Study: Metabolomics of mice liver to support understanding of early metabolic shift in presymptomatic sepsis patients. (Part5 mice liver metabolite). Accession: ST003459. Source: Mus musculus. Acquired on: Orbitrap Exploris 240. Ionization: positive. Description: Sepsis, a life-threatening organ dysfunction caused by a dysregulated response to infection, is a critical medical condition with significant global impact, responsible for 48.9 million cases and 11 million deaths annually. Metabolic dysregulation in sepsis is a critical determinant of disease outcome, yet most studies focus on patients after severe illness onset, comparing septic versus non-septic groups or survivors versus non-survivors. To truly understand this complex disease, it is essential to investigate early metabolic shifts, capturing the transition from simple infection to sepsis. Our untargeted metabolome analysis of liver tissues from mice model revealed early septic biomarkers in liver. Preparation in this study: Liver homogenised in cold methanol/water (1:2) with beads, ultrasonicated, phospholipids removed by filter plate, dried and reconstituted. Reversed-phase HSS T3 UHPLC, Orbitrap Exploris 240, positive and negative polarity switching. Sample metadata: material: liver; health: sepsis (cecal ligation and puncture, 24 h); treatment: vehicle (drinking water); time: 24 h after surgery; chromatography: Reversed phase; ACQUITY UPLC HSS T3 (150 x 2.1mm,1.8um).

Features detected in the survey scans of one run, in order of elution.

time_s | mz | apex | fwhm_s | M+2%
529 | 169.122 | 1.3e5 | 63 | -
529 | 215.093 | 1.2e5 | 58 | -
529 | 89.071 | 1.0e5 | 16 | -
529 | 203.086 | 6.0e5 | 4 | -
529 | 316.321 | 5.4e5 | 4 | -
529 | 196.170 | 1.9e5 | 74 | -
529 | 185.154 | 1.9e5 | 5 | -
529 | 635.151 | 1.7e5 | 3 | -
529 | 239.200 | 1.2e5 | 8 | -
529 | 153.091 | 1.2e5 | 34 | -
530 | 783.552 | 9.3e5 | 3 | -
530 | 349.259 | 6.3e5 | 4 | -
530 | 267.172 | 5.7e5 | 7 | -
530 | 172.153 | 1.5e5 | 21 | -
530 | 84.081 | 1.2e5 | 42 | -
531 | 366.285 | 7.4e5 | 5 | -
531 | 387.214 | 7.3e5 | 3 | -
531 | 415.247 | 2.3e5 | 3 | -
531 | 344.228 | 1.5e5 | 74 | -
531 | 211.133 | 1.1e5 | 34 | -
531 | 248.258 | 4.6e5 | 3 | -
531 | 310.201 | 2.8e5 | 4 | -
531 | 380.301 | 2.7e5 | 3 | -
531 | 277.237 | 1.7e5 | 3 | -
532 | 351.099 | 3.0e5 | 3 | -
532 | 344.186 | 2.8e5 | 3 | -
532 | 227.164 | 1.1e5 | 13 | -
532 | 125.096 | 8.5e4 | 14 | -
533 | 265.216 | 6.0e5 | 4 | -
533 | 195.102 | 4.4e5 | 4 | -
533 | 223.096 | 4.2e5 | 3 | -
533 | 332.292 | 3.0e5 | 7 | -
533 | 683.293 | 1.8e5 | 12 | -
533 | 123.080 | 1.2e5 | 17 | -
533 | 269.248 | 5.3e5 | 5 | -
533 | 191.179 | 1.4e5 | 14 | -
533 | 158.154 | 9.9e4 | 5 | -
533 | 200.173 | 9.3e4 | 7 | -
533 | 513.322 | 8.5e4 | 7 | -
534 | 309.119 | 2.6e5 | 3 | -
534 | 445.276 | 1.7e5 | 5 | -
534 | 263.889 | 1.2e5 | 13 | -
534 | 298.877 | 1.2e5 | 12 | -
534 | 291.253 | 1.1e5 | 3 | -
534 | 287.149 | 8.8e4 | 10 | -
535 | 326.146 | 1.0e5 | 7 | -
535 | 225.132 | 7.8e4 | 3 | -
535 | 267.268 | 7.8e4 | 5 | -
535 | 383.204 | 7.8e5 | 3 | -
535 | 203.128 | 3.9e5 | 5 | -
535 | 281.173 | 3.5e5 | 3 | -
535 | 143.070 | 3.1e5 | 4 | -
535 | 378.249 | 2.6e5 | 3 | -
535 | 374.327 | 1.3e5 | 3 | -
535 | 236.072 | 1.2e5 | 10 | -
535 | 88.112 | 1.2e5 | 14 | -
535 | 115.075 | 1.0e5 | 7 | -
535 | 277.180 | 9.7e4 | 9 | -
536 | 129.055 | 6.2e5 | 4 | -
536 | 299.062 | 3.0e5 | 3 | -
536 | 149.045 | 2.5e5 | 3 | -
536 | 111.044 | 2.1e5 | 9 | -
536 | 194.115 | 2.0e5 | 12 | -
536 | 181.071 | 1.8e5 | 3 | -
536 | 553.408 | 1.7e5 | 21 | -
536 | 537.535 | 9.3e4 | 3 | -
537 | 167.055 | 6.0e5 | 3 | -
537 | 371.101 | 5.7e5 | 3 | -
537 | 298.082 | 4.4e5 | 3 | -
537 | 299.079 | 2.5e5 | 3 | -
537 | 163.061 | 1.5e5 | 3 | -
537 | 151.112 | 8.6e4 | 4 | -
537 | 330.210 | 2.2e5 | 6 | -
537 | 460.780 | 1.3e5 | 10 | -
537 | 341.305 | 8.0e4 | 7 | -
538 | 685.436 | 1.5e5 | 12 | -
538 | 186.149 | 1.5e5 | 70 | -
538 | 413.266 | 1.3e5 | 10 | -
538 | 654.259 | 1.1e5 | 10 | -
538 | 335.165 | 1.1e5 | 5 | -
539 | 181.049 | 5.2e5 | 3 | -
539 | 317.115 | 3.8e5 | 3 | -
539 | 310.201 | 1.8e5 | 4 | -
539 | 221.154 | 1.2e5 | 3 | -
539 | 144.066 | 8.7e4 | 6 | -
539 | 199.126 | 8.2e4 | 6 | -
539 | 233.211 | 4.7e5 | 4 | -
539 | 359.291 | 2.9e5 | 4 | -
539 | 207.174 | 1.8e5 | 8 | -
539 | 520.332 | 9.1e4 | 5 | -
539 | 548.504 | 8.9e4 | 7 | -
539 | 682.491 | 8.3e4 | 4 | -
540 | 332.331 | 3.1e5 | 3 | -
540 | 475.449 | 2.7e5 | 12 | -
540 | 217.143 | 2.7e5 | 9 | -
540 | 698.263 | 2.4e5 | 12 | -
540 | 659.481 | 2.1e5 | 20 | -
540 | 324.274 | 1.7e5 | 24 | -
540 | 100.112 | 1.3e5 | 12 | -
540 | 361.327 | 1.2e5 | 11 | -
540 | 239.163 | 1.2e5 | 10 | -
540 | 165.091 | 9.5e4 | 10 | -
541 | 277.237 | 3.3e5 | 3 | -
541 | 269.211 | 1.8e5 | 5 | -
541 | 267.925 | 1.5e5 | 23 | -
541 | 368.425 | 1.2e5 | 12 | -
541 | 313.957 | 1.2e5 | 12 | -
541 | 97.065 | 8.9e4 | 9 | -
541 | 399.235 | 6.7e5 | 4 | -
541 | 359.243 | 4.2e5 | 3 | -
541 | 227.127 | 1.1e5 | 12 | -
542 | 253.216 | 1.8e5 | 4 | -
542 | 285.242 | 7.5e5 | 5 | -
542 | 293.209 | 1.9e5 | 5 | -
543 | 275.222 | 7.3e5 | 3 | -
543 | 399.179 | 1.8e5 | 3 | -
543 | 115.039 | 1.6e5 | 11 | -
543 | 130.086 | 1.3e5 | 15 | -
543 | 253.143 | 1.1e5 | 3 | -
543 | 153.091 | 1.0e5 | 5 | -
544 | 275.258 | 6.9e5 | 4 | -
544 | 292.285 | 6.6e5 | 4 | -
544 | 397.236 | 5.4e5 | 7 | -
544 | 355.215 | 3.7e5 | 3 | -
544 | 183.174 | 2.6e5 | 5 | -
544 | 128.107 | 1.0e5 | 17 | -
544 | 415.248 | 2.5e5 | 6 | -
544 | 659.983 | 1.6e5 | 15 | -
544 | 83.060 | 1.5e5 | 22 | -
545 | 719.491 | 7.0e5 | 3 | -
545 | 392.281 | 6.0e5 | 5 | -
545 | 357.244 | 4.6e5 | 4 | -
545 | 406.297 | 3.6e5 | 4 | -
545 | 375.255 | 3.6e5 | 4 | -
545 | 727.478 | 3.0e5 | 3 | -
545 | 538.145 | 2.4e5 | 3 | -
545 | 396.240 | 2.1e5 | 3 | -
545 | 173.078 | 1.9e5 | 24 | -
545 | 131.070 | 1.8e5 | 7 | -
545 | 411.253 | 1.7e5 | 4 | -
545 | 131.961 | 1.6e5 | 20 | -
545 | 85.065 | 1.3e5 | 19 | -
545 | 123.092 | 1.3e5 | 56 | -
545 | 444.807 | 1.3e5 | 20 | -
545 | 90.091 | 1.3e5 | 20 | -
545 | 123.117 | 1.2e5 | 16 | -
545 | 366.865 | 1.2e5 | 18 | -
545 | 521.327 | 1.2e5 | 6 | -
546 | 209.154 | 1.7e5 | 20 | -
546 | 102.128 | 1.6e5 | 24 | -
546 | 136.022 | 1.3e5 | 64 | -
546 | 128.071 | 1.2e5 | 19 | -
546 | 228.232 | 1.2e5 | 3 | -
547 | 321.167 | 7.1e5 | 3 | -
547 | 297.082 | 3.1e5 | 5 | -
547 | 196.170 | 1.5e5 | 9 | -
547 | 102.091 | 1.3e5 | 18 | -
547 | 278.888 | 1.2e5 | 6 | -
548 | 592.128 | 2.3e5 | 3 | -
548 | 163.112 | 1.6e5 | 8 | -
548 | 191.179 | 1.3e5 | 3 | -
548 | 363.320 | 3.7e5 | 3 | -
548 | 421.323 | 3.2e5 | 3 | -
550 | 308.900 | 2.1e5 | 80 | -
550 | 332.160 | 1.6e5 | 23 | -
550 | 269.210 | 1.4e5 | 9 | -
550 | 247.227 | 7.7e5 | 7 | -
550 | 467.205 | 3.6e5 | 3 | -
550 | 475.449 | 2.8e5 | 7 | -
550 | 660.487 | 1.8e5 | 7 | -
550 | 361.327 | 1.2e5 | 5 | -
550 | 280.105 | 1.2e5 | 22 | -
550 | 91.054 | 1.1e5 | 5 | -
551 | 459.179 | 8.5e5 | 3 | -
551 | 423.242 | 6.3e5 | 4 | -
551 | 747.772 | 3.7e5 | 4 | -
551 | 784.092 | 2.9e5 | 8 | -
551 | 572.436 | 2.0e5 | 3 | -
551 | 683.294 | 1.8e5 | 7 | -
551 | 685.436 | 1.7e5 | 7 | -
551 | 250.178 | 1.4e5 | 7 | -
551 | 173.117 | 1.3e5 | 5 | -
552 | 308.280 | 5.6e5 | 8 | -
552 | 326.378 | 4.1e5 | 3 | -
552 | 675.748 | 2.9e5 | 3 | -
552 | 675.655 | 2.8e5 | 11 | -
552 | 710.234 | 2.3e5 | 4 | -
552 | 484.384 | 2.1e5 | 7 | -
552 | 528.411 | 2.0e5 | 5 | -
552 | 213.185 | 1.8e5 | 3 | -
552 | 742.667 | 1.6e5 | 5 | -
552 | 678.338 | 1.2e5 | 5 | -
552 | 335.279 | 4.9e5 | 9 | -
552 | 709.535 | 3.0e5 | 9 | -
552 | 746.243 | 2.8e5 | 8 | -
552 | 835.391 | 2.2e5 | 8 | -
552 | 708.332 | 2.2e5 | 5 | -
552 | 387.274 | 2.1e5 | 7 | -
552 | 422.311 | 1.7e5 | 5 | -
552 | 790.812 | 1.4e5 | 4 | -
552 | 886.663 | 1.4e5 | 7 | -
552 | 388.254 | 1.3e5 | 7 | -
553 | 746.721 | 8.4e5 | 11 | -
553 | 787.871 | 7.4e5 | 11 | -
553 | 352.306 | 5.0e5 | 9 | -
553 | 886.416 | 5.0e5 | 5 | -
553 | 396.332 | 4.0e5 | 8 | -
553 | 255.232 | 3.8e5 | 12 | -
553 | 835.626 | 3.5e5 | 9 | -
553 | 746.296 | 3.1e5 | 5 | -
553 | 749.507 | 2.8e5 | 11 | -
553 | 87.084 | 2.4e5 | 17 | -
553 | 133.086 | 1.5e5 | 72 | -
553 | 237.221 | 1.4e5 | 5 | -
553 | 283.175 | 1.2e5 | 6 | -
554 | 787.927 | 9.1e5 | 14 | -
554 | 709.286 | 8.2e5 | 8 | -
554 | 746.403 | 6.2e5 | 12 | -
554 | 945.243 | 4.9e5 | 6 | -
554 | 886.477 | 4.6e5 | 10 | -
554 | 675.510 | 3.4e5 | 14 | -
554 | 789.092 | 3.1e5 | 8 | -
554 | 886.602 | 3.1e5 | 12 | -
554 | 835.804 | 2.2e5 | 5 | -
554 | 174.128 | 1.3e5 | 9 | -
554 | 709.235 | 7.3e5 | 12 | -
554 | 787.759 | 6.2e5 | 10 | -
554 | 834.393 | 5.8e5 | 9 | -
554 | 788.315 | 3.7e5 | 11 | -
554 | 783.921 | 3.0e5 | 5 | -
554 | 791.144 | 3.0e5 | 7 | -
554 | 747.036 | 2.5e5 | 7 | -
554 | 790.754 | 2.4e5 | 5 | -
554 | 830.039 | 2.2e5 | 9 | -
554 | 747.510 | 2.2e5 | 5 | -
555 | 709.135 | 8.1e5 | 8 | -
555 | 746.668 | 7.9e5 | 9 | -
555 | 709.486 | 6.2e5 | 4 | -
555 | 834.509 | 6.0e5 | 3 | -
555 | 835.567 | 6.0e5 | 5 | -
555 | 834.450 | 6.0e5 | 8 | -
555 | 788.203 | 5.9e5 | 8 | -
555 | 675.604 | 5.2e5 | 5 | -
555 | 675.558 | 4.5e5 | 9 | -
555 | 749.399 | 4.4e5 | 4 | -
555 | 709.085 | 4.3e5 | 5 | -
555 | 886.543 | 4.0e5 | 9 | -
555 | 415.210 | 3.7e5 | 6 | -
555 | 787.704 | 3.2e5 | 5 | -
555 | 709.035 | 2.4e5 | 11 | -
555 | 790.923 | 2.0e5 | 8 | -
556 | 834.274 | 9.1e5 | 5 | -
556 | 834.156 | 8.0e5 | 7 | -
556 | 709.335 | 7.6e5 | 9 | -
556 | 834.098 | 6.6e5 | 5 | -
556 | 789.148 | 5.1e5 | 7 | -
556 | 837.388 | 4.8e5 | 5 | -
556 | 712.032 | 4.7e5 | 4 | -
556 | 945.375 | 4.6e5 | 6 | -
556 | 834.569 | 3.8e5 | 10 | -
556 | 746.879 | 3.6e5 | 5 | 83
556 | 945.708 | 3.5e5 | 6 | -
556 | 945.443 | 3.4e5 | 11 | -
556 | 790.866 | 3.3e5 | 8 | -
556 | 887.476 | 3.0e5 | 6 | -
556 | 710.284 | 2.8e5 | 9 | -
556 | 742.930 | 2.8e5 | 10 | -
556 | 746.933 | 2.4e5 | 10 | -
556 | 637.468 | 2.3e5 | 18 | -
556 | 81.070 | 2.2e5 | 15 | -
556 | 889.722 | 2.1e5 | 5 | -
556 | 123.117 | 1.9e5 | 10 | -
556 | 708.434 | 1.8e5 | 5 | -
556 | 337.216 | 1.8e5 | 3 | -
556 | 363.311 | 8.9e5 | 3 | -
556 | 787.815 | 7.9e5 | 6 | -
556 | 834.332 | 7.8e5 | 10 | -
556 | 709.184 | 6.0e5 | 12 | -
556 | 109.101 | 5.7e5 | 5 | -
556 | 886.291 | 5.4e5 | 5 | -
556 | 830.153 | 5.2e5 | 6 | -
556 | 886.228 | 5.2e5 | 8 | -
556 | 746.351 | 4.9e5 | 9 | -
556 | 318.244 | 4.9e5 | 4 | -
556 | 789.315 | 4.6e5 | 9 | -
556 | 385.292 | 4.2e5 | 3 | -
556 | 301.218 | 4.0e5 | 4 | -
556 | 95.085 | 3.9e5 | 5 | -
556 | 791.033 | 3.8e5 | 7 | -
556 | 503.205 | 3.8e5 | 3 | -
556 | 323.200 | 3.7e5 | 4 | -
556 | 201.185 | 3.6e5 | 3 | -
556 | 742.613 | 3.3e5 | 5 | -
556 | 306.264 | 3.3e5 | 3 | -
556 | 747.930 | 2.9e5 | 6 | -
556 | 784.201 | 2.9e5 | 5 | -
556 | 372.347 | 2.8e5 | 3 | -
556 | 745.453 | 2.8e5 | 6 | -
557 | 746.615 | 9.0e5 | 9 | -
557 | 709.436 | 6.0e5 | 6 | -
557 | 886.353 | 6.0e5 | 5 | -
557 | 746.826 | 5.6e5 | 10 | -
557 | 709.384 | 5.3e5 | 6 | -
557 | 310.238 | 4.6e5 | 3 | -
557 | 945.310 | 3.1e5 | 5 | -
557 | 945.511 | 2.8e5 | 7 | -
557 | 747.982 | 2.6e5 | 6 | -
557 | 749.611 | 2.6e5 | 9 | -
557 | 745.772 | 2.4e5 | 8 | -
557 | 742.717 | 2.2e5 | 9 | -
558 | 191.179 | 8.7e5 | 4 | -
558 | 233.190 | 3.2e5 | 3 | -
558 | 788.260 | 4.7e5 | 11 | -
558 | 834.627 | 3.2e5 | 9 | -
559 | 373.306 | 5.6e5 | 4 | -
559 | 886.166 | 2.9e5 | 12 | -
560 | 407.337 | 2.0e5 | 3 | -
561 | 429.319 | 6.2e5 | 3 | -
561 | 531.258 | 5.6e5 | 3 | -
561 | 131.961 | 1.5e5 | 3 | -
562 | 387.274 | 5.4e5 | 9 | -
562 | 176.972 | 1.2e5 | 7 | -
562 | 298.877 | 1.1e5 | 7 | -
563 | 542.324 | 3.3e5 | 3 | -
563 | 710.534 | 1.4e5 | 6 | -
564 | 390.358 | 3.5e5 | 10 | -
564 | 444.808 | 8.5e4 | 5 | -
564 | 377.346 | 5.3e5 | 10 | -
564 | 267.268 | 2.6e5 | 13 | -
564 | 253.216 | 1.9e5 | 12 | -
564 | 460.780 | 1.4e5 | 7 | -
564 | 413.267 | 1.2e5 | 9 | -
565 | 739.606 | 2.7e5 | 7 | -
565 | 623.453 | 1.5e5 | 11 | -
565 | 443.241 | 1.5e5 | 7 | -
565 | 282.883 | 1.1e5 | 7 | -
565 | 146.974 | 9.9e4 | 3 | -
565 | 405.285 | 8.4e5 | 5 | 19
565 | 271.190 | 4.8e5 | 3 | -
565 | 293.173 | 2.4e5 | 6 | -
565 | 271.227 | 2.2e5 | 27 | -
565 | 402.339 | 2.1e5 | 10 | -
565 | 473.345 | 2.1e5 | 4 | -
565 | 741.960 | 1.2e5 | 3 | -
565 | 227.127 | 1.2e5 | 10 | -
565 | 391.361 | 8.9e4 | 5 | -
566 | 615.456 | 2.7e5 | 17 | -
566 | 116.071 | 1.3e5 | 5 | -
566 | 368.425 | 1.2e5 | 3 | -
567 | 719.444 | 3.2e5 | 5 | -
567 | 344.226 | 3.0e5 | 10 | -
567 | 158.154 | 1.1e5 | 5 | -
567 | 257.248 | 9.7e4 | 8 | -
567 | 518.324 | 6.8e5 | 4 | 16
567 | 697.432 | 4.9e5 | 5 | -
567 | 393.309 | 2.2e5 | 4 | -
567 | 364.227 | 2.0e5 | 4 | -
567 | 349.181 | 1.5e5 | 6 | -
567 | 335.279 | 1.3e5 | 10 | -
568 | 209.190 | 1.8e5 | 18 | -
568 | 759.573 | 8.9e4 | 5 | -
569 | 503.822 | 8.2e5 | 3 | -
569 | 675.419 | 5.9e5 | 5 | -
569 | 615.957 | 1.9e5 | 17 | -
569 | 189.978 | 1.4e5 | 22 | -
569 | 149.961 | 9.0e4 | 12 | -
569 | 653.406 | 9.1e5 | 6 | -
570 | 787.867 | 1.2e5 | 4 | -
570 | 601.941 | 1.1e5 | 8 | -
571 | 258.243 | 9.0e5 | 6 | -
571 | 660.489 | 1.7e5 | 3 | -
571 | 332.860 | 9.9e4 | 12 | -
572 | 616.462 | 2.7e5 | 4 | -
572 | 601.440 | 1.7e5 | 11 | -
572 | 143.070 | 9.5e4 | 6 | -
573 | 269.209 | 2.7e5 | 5 | -
573 | 85.101 | 1.1e5 | 5 | -
573 | 128.107 | 1.1e5 | 16 | -
573 | 129.052 | 1.1e5 | 22 | -
573 | 329.160 | 9.3e5 | 4 | -
573 | 528.410 | 2.8e5 | 4 | -
573 | 280.225 | 2.8e5 | 5 | -
573 | 572.437 | 2.7e5 | 5 | -
573 | 264.253 | 2.7e5 | 3 | -
573 | 361.222 | 2.1e5 | 5 | -
573 | 259.246 | 1.9e5 | 5 | -
573 | 456.291 | 1.9e5 | 8 | -
573 | 199.126 | 9.7e4 | 7 | -
573 | 327.078 | 8.5e4 | 5 | -
574 | 484.384 | 3.6e5 | 4 | -
574 | 699.266 | 1.3e5 | 7 | -
574 | 183.174 | 7.6e4 | 5 | -
575 | 680.425 | 8.3e5 | 4 | -
575 | 600.468 | 6.2e5 | 4 | -
575 | 308.279 | 4.7e5 | 5 | -
575 | 440.358 | 4.6e5 | 4 | -
575 | 494.324 | 2.8e5 | 3 | -
575 | 408.253 | 1.7e5 | 9 | -
575 | 434.277 | 1.3e5 | 6 | -
575 | 491.307 | 9.9e4 | 9 | -
